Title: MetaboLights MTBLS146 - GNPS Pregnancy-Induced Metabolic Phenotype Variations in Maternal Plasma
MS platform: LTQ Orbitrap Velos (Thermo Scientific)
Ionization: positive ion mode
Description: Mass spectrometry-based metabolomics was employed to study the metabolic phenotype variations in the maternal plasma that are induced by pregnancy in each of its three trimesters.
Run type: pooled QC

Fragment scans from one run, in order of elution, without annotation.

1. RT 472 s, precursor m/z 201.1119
101.1409 ... 4%, 111.1019 ... 28%, 129.1020 ... 92%, 147.1392 ... 8%, 155.0480 ... 4%, 165.1443 ... 3%, 169.0757 ... 4%, 171.0559 ... 2%, 183.1513 ... 100%

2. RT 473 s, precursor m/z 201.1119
101.1029 ... 4%, 111.0874 ... 29%, 129.0545 ... 98%, 147.0971 ... 8%, 155.1320 ... 4%, 157.0387 ... 3%, 165.0942 ... 3%, 169.0054 ... 4%, 173.0921 ... 3%, 183.0960 ... 100%

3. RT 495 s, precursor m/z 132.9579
88.0985 ... 8%, 89.0382 ... 100%, 90.0633 ... 5%, 97.1047 ... 4%, 101.0802 ... 42%, 105.0805 ... 17%, 115.0781 ... 7%

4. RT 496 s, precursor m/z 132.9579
86.1170 ... 15%, 87.0766 ... 16%, 88.0709 ... 9%, 89.0100 ... 100%, 90.0342 ... 6%, 97.0715 ... 6%, 101.1373 ... 38%, 105.1178 ... 16%, 115.0523 ... 9%

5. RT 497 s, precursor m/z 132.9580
87.0589 ... 17%, 88.0707 ... 9%, 88.9605 ... 100%, 90.0510 ... 5%, 91.0616 ... 5%, 97.1106 ... 3%, 101.0350 ... 46%, 115.0847 ... 7%

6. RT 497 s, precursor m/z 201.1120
101.1012 ... 4%, 111.1232 ... 30%, 129.1031 ... 100%, 147.0861 ... 7%, 155.0627 ... 10%, 157.0384 ... 3%, 165.1325 ... 2%, 169.0753 ... 5%, 170.9783 ... 4%, 173.1256 ... 3%, 183.1172 ... 99%

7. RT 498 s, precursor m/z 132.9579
86.0942 ... 16%, 87.0689 ... 18%, 88.0671 ... 8%, 89.0223 ... 100%, 90.0732 ... 5%, 101.0368 ... 42%, 105.0773 ... 16%, 115.1391 ... 6%

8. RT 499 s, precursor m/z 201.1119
101.1049 ... 4%, 111.1268 ... 30%, 129.1134 ... 94%, 147.1081 ... 7%, 155.0795 ... 12%, 157.0387 ... 2%, 165.1485 ... 2%, 169.0650 ... 5%, 171.0694 ... 5%, 173.0924 ... 3%, 183.1043 ... 100%

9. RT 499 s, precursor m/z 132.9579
87.1041 ... 19%, 88.0710 ... 7%, 88.9880 ... 100%, 90.0700 ... 6%, 97.1138 ... 3%, 101.0365 ... 44%, 105.0895 ... 20%, 115.0517 ... 7%

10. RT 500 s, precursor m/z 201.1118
101.0832 ... 5%, 111.0792 ... 30%, 129.0533 ... 92%, 147.0771 ... 6%, 155.0178 ... 12%, 157.0015 ... 3%, 165.0879 ... 3%, 169.0219 ... 5%, 170.9943 ... 5%, 173.0718 ... 4%, 183.0808 ... 100%

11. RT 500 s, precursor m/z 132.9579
73.0955 ... 2%, 87.0521 ... 20%, 88.0488 ... 8%, 88.9776 ... 100%, 90.0781 ... 6%, 97.0607 ... 5%, 101.0468 ... 42%, 105.1382 ... 19%, 115.0410 ... 6%

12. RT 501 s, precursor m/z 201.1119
101.1169 ... 4%, 111.0954 ... 28%, 129.0653 ... 95%, 147.0779 ... 7%, 155.0750 ... 12%, 157.0348 ... 2%, 165.0907 ... 2%, 169.0693 ... 5%, 170.9960 ... 5%, 173.1676 ... 3%, 183.1234 ... 100%

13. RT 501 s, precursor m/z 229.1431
111.1042 ... 8%, 129.1038 ... 36%, 141.1520 ... 5%, 147.1015 ... 42%, 183.2058 ... 2%, 185.1588 ... 4%, 193.1455 ... 12%, 197.0606 ... 4%, 199.1350 ... 4%, 211.1613 ... 100%

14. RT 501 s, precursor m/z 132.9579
88.0730 ... 9%, 88.9997 ... 100%, 90.0361 ... 5%, 97.0582 ... 5%, 101.0629 ... 40%, 105.1170 ... 16%, 115.1116 ... 5%

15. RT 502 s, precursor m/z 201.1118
111.1274 ... 27%, 129.1149 ... 98%, 147.0883 ... 8%, 155.0669 ... 11%, 157.0472 ... 2%, 165.1298 ... 3%, 169.0539 ... 6%, 171.0892 ... 5%, 173.1420 ... 4%, 183.1196 ... 100%

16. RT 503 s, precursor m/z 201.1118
101.0790 ... 4%, 111.1084 ... 27%, 129.0584 ... 94%, 147.0784 ... 9%, 155.0406 ... 11%, 157.0126 ... 2%, 169.0965 ... 4%, 171.0067 ... 5%, 173.0661 ... 3%, 183.0791 ... 100%

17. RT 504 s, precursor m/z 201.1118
101.1190 ... 4%, 111.0891 ... 28%, 129.0837 ... 90%, 147.0361 ... 8%, 153.1817 ... 2%, 155.0333 ... 11%, 157.0261 ... 3%, 165.1144 ... 2%, 169.0407 ... 5%, 171.0096 ... 5%, 173.0515 ... 4%, 183.1284 ... 100%

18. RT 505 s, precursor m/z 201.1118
111.1186 ... 29%, 129.0918 ... 100%, 147.1019 ... 8%, 155.0629 ... 11%, 165.1145 ... 2%, 169.0603 ... 4%, 171.0523 ... 5%, 173.1318 ... 3%, 183.1378 ... 100%

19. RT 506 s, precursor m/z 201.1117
111.0701 ... 29%, 129.0654 ... 99%, 147.0299 ... 8%, 153.0952 ... 2%, 155.0257 ... 12%, 157.0388 ... 2%, 165.0824 ... 2%, 169.1047 ... 4%, 171.1034 ... 6%, 173.1499 ... 3%, 183.0822 ... 100%

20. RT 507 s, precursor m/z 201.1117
101.1165 ... 4%, 111.1252 ... 28%, 129.0895 ... 91%, 147.0358 ... 7%, 153.1846 ... 2%, 155.0775 ... 13%, 157.0823 ... 3%, 169.0575 ... 5%, 171.0400 ... 4%, 173.1038 ... 2%, 183.1549 ... 100%

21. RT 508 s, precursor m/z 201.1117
101.1177 ... 5%, 111.0959 ... 29%, 129.1119 ... 95%, 147.0792 ... 7%, 153.1315 ... 2%, 155.0486 ... 12%, 157.0540 ... 3%, 165.1133 ... 3%, 169.0248 ... 5%, 171.0186 ... 6%, 173.1004 ... 3%, 183.1047 ... 100%

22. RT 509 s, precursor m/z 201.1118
111.0746 ... 29%, 129.0585 ... 93%, 147.0222 ... 6%, 155.0726 ... 14%, 157.0229 ... 2%, 165.2082 ... 3%, 169.0169 ... 4%, 171.0103 ... 5%, 173.1622 ... 3%, 183.0619 ... 100%

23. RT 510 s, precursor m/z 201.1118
101.1064 ... 4%, 111.1082 ... 28%, 129.0781 ... 91%, 147.0860 ... 7%, 155.0519 ... 14%, 157.0515 ... 3%, 165.0135 ... 2%, 169.0308 ... 6%, 170.9906 ... 7%, 172.0754 ... 2%, 173.1675 ... 4%, 183.0901 ... 100%

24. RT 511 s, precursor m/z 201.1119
101.0967 ... 3%, 111.0913 ... 29%, 129.0894 ... 93%, 145.1185 ... 2%, 147.0669 ... 7%, 153.0839 ... 2%, 155.0666 ... 18%, 157.0297 ... 4%, 159.1499 ... 2%, 165.1256 ... 2%, 169.0625 ... 5%, 171.1114 ... 7%, 171.9951 ... 3%, 173.1123 ... 4%, 183.0928 ... 100%

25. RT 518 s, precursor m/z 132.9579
86.1037 ... 18%, 87.1154 ... 20%, 88.0187 ... 8%, 88.9860 ... 100%, 90.0543 ... 4%, 91.1118 ... 3%, 97.0543 ... 4%, 100.9959 ... 55%, 105.0548 ... 21%, 115.0486 ... 6%

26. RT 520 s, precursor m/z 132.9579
87.0800 ... 18%, 88.1059 ... 8%, 88.9787 ... 100%, 90.0265 ... 5%, 97.0691 ... 4%, 101.0691 ... 58%, 105.1101 ... 20%, 115.0985 ... 6%

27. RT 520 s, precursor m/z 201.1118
101.0641 ... 4%, 111.1026 ... 27%, 129.0692 ... 94%, 147.0927 ... 7%, 155.0118 ... 15%, 165.0745 ... 3%, 169.0686 ... 5%, 170.9893 ... 7%, 173.0524 ... 3%, 183.0732 ... 100%

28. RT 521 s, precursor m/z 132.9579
87.0685 ... 17%, 88.0450 ... 6%, 88.9754 ... 100%, 90.0711 ... 5%, 97.0626 ... 4%, 101.0432 ... 55%, 105.0955 ... 18%, 115.0871 ... 6%

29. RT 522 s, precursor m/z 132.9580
87.1001 ... 18%, 88.0874 ... 8%, 88.9698 ... 100%, 90.0917 ... 5%, 101.0507 ... 59%, 105.1403 ... 18%, 115.1052 ... 7%

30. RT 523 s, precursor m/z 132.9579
86.1065 ... 15%, 87.0683 ... 20%, 88.0393 ... 7%, 88.9881 ... 100%, 90.0523 ... 5%, 91.0880 ... 4%, 97.1059 ... 3%, 100.9873 ... 53%, 105.0922 ... 21%, 115.0544 ... 6%

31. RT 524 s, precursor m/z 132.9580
86.1026 ... 13%, 87.0681 ... 18%, 88.0430 ... 8%, 88.9602 ... 100%, 90.0690 ... 4%, 91.1246 ... 3%, 97.0863 ... 3%, 101.0428 ... 59%, 105.0664 ... 22%, 115.1278 ... 6%

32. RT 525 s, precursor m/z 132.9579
86.1199 ... 14%, 87.0280 ... 17%, 88.0104 ... 8%, 88.9675 ... 100%, 90.0825 ... 4%, 101.0295 ... 58%, 105.0766 ... 22%, 115.0215 ... 6%

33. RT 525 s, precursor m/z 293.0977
132.1241 ... 100%, 134.0955 ... 3%, 247.1091 ... 65%, 249.1551 ... 3%, 261.1661 ... 3%, 275.1944 ... 6%

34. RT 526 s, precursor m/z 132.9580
86.1226 ... 14%, 87.0567 ... 19%, 88.0212 ... 8%, 88.9843 ... 100%, 90.0506 ... 6%, 91.0508 ... 3%, 101.0336 ... 56%, 105.0638 ... 16%, 115.1346 ... 6%, 119.0714 ... 2%

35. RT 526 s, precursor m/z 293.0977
114.1358 ... 3%, 132.1382 ... 100%, 134.1234 ... 4%, 247.1564 ... 62%, 249.1093 ... 2%, 261.1429 ... 3%, 275.1904 ... 6%

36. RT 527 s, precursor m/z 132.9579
87.0817 ... 17%, 88.0316 ... 7%, 89.0196 ... 100%, 90.1057 ... 5%, 91.0872 ... 4%, 101.0343 ... 65%, 105.1114 ... 17%, 115.0593 ... 5%, 119.0604 ... 3%

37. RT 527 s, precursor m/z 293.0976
114.1456 ... 3%, 132.1496 ... 100%, 134.1333 ... 3%, 247.1432 ... 62%, 249.0533 ... 2%, 261.1338 ... 3%, 275.1691 ... 6%

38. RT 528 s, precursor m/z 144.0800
74.0296 ... 2%, 84.1130 ... 42%, 85.0568 ... 6%, 99.1018 ... 10%, 100.1375 ... 7%, 100.9616 ... 11%, 111.0880 ... 10%, 112.0656 ... 100%, 112.9478 ... 3%, 115.1261 ... 6%, 116.1333 ... 29%, 117.0360 ... 37%, 117.9437 ... 3%, 126.0365 ... 48%, 127.1072 ... 37%, 128.0791 ... 3%

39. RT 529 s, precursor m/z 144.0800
84.0670 ... 32%, 101.0826 ... 12%, 102.1253 ... 4%, 111.1462 ... 14%, 112.1337 ... 60%, 113.0672 ... 3%, 114.9875 ... 8%, 116.1521 ... 28%, 117.1304 ... 63%, 127.1021 ... 100%

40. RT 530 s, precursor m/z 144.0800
81.0973 ... 2%, 82.9726 ... 6%, 88.1175 ... 5%, 99.1310 ... 15%, 101.0652 ... 13%, 102.1293 ... 15%, 108.0350 ... 11%, 112.1357 ... 57%, 115.1530 ... 5%, 116.0957 ... 19%, 117.1367 ... 90%, 118.1165 ... 3%, 126.1684 ... 24%, 127.0958 ... 100%

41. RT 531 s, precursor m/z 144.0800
74.0921 ... 4%, 88.0978 ... 4%, 99.1247 ... 24%, 101.0326 ... 6%, 102.0307 ... 4%, 109.1252 ... 2%, 112.1069 ... 32%, 117.1451 ... 36%, 118.1155 ... 3%, 126.1055 ... 8%, 127.1202 ... 100%

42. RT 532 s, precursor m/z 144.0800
84.1129 ... 15%, 85.0594 ... 4%, 98.1341 ... 36%, 99.9426 ... 6%, 103.0007 ... 2%, 111.0375 ... 5%, 112.1236 ... 61%, 113.1307 ... 4%, 115.0302 ... 3%, 126.0289 ... 21%, 127.0999 ... 100%, 128.0439 ... 2%

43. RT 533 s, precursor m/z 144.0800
57.0384 ... 5%, 84.0824 ... 8%, 88.1193 ... 6%, 100.0900 ... 4%, 101.0718 ... 7%, 111.0864 ... 3%, 126.1275 ... 20%, 127.0500 ... 100%, 128.1464 ... 12%

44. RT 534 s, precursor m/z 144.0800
85.0332 ... 4%, 98.1123 ... 29%, 99.1320 ... 32%, 101.0983 ... 4%, 110.9990 ... 3%, 117.1111 ... 70%, 118.1529 ... 5%, 127.1423 ... 100%

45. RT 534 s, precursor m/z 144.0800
58.9908 ... 2%, 84.0785 ... 12%, 99.1278 ... 44%, 101.1167 ... 4%, 108.9558 ... 2%, 113.1359 ... 3%, 117.1243 ... 32%, 126.1136 ... 33%, 126.9997 ... 100%

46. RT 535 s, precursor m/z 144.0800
84.1113 ... 44%, 84.9947 ... 3%, 99.8936 ... 3%, 101.0829 ... 6%, 109.0225 ... 13%, 111.0791 ... 7%, 112.0624 ... 63%, 117.1410 ... 70%, 127.1546 ... 100%

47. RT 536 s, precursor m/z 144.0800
85.0024 ... 7%, 88.1080 ... 3%, 101.0736 ... 3%, 102.1419 ... 9%, 109.0033 ... 3%, 113.1348 ... 8%, 115.1489 ... 7%, 116.1055 ... 11%, 117.1529 ... 19%, 126.1613 ... 17%, 127.0975 ... 100%

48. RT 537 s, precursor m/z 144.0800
84.0961 ... 8%, 85.0721 ... 2%, 86.0918 ... 3%, 98.1030 ... 17%, 99.1087 ... 32%, 101.0594 ... 5%, 102.0306 ... 2%, 112.0801 ... 29%, 113.0591 ... 4%, 116.1109 ... 3%, 117.1468 ... 22%, 126.1443 ... 8%, 127.1025 ... 100%, 127.9987 ... 4%

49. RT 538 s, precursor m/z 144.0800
102.0687 ... 8%, 115.0828 ... 3%, 117.1245 ... 20%, 126.1268 ... 9%, 127.0806 ... 100%, 128.1350 ... 2%

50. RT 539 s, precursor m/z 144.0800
84.1068 ... 15%, 85.0939 ... 3%, 88.0736 ... 8%, 99.0721 ... 35%, 101.0809 ... 4%, 109.1254 ... 3%, 112.0912 ... 29%, 116.0715 ... 7%, 127.0775 ... 100%

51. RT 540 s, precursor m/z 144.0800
84.1060 ... 21%, 85.0344 ... 5%, 101.1035 ... 3%, 102.1137 ... 6%, 113.0996 ... 3%, 126.1671 ... 22%, 127.0750 ... 100%, 128.0346 ... 3%
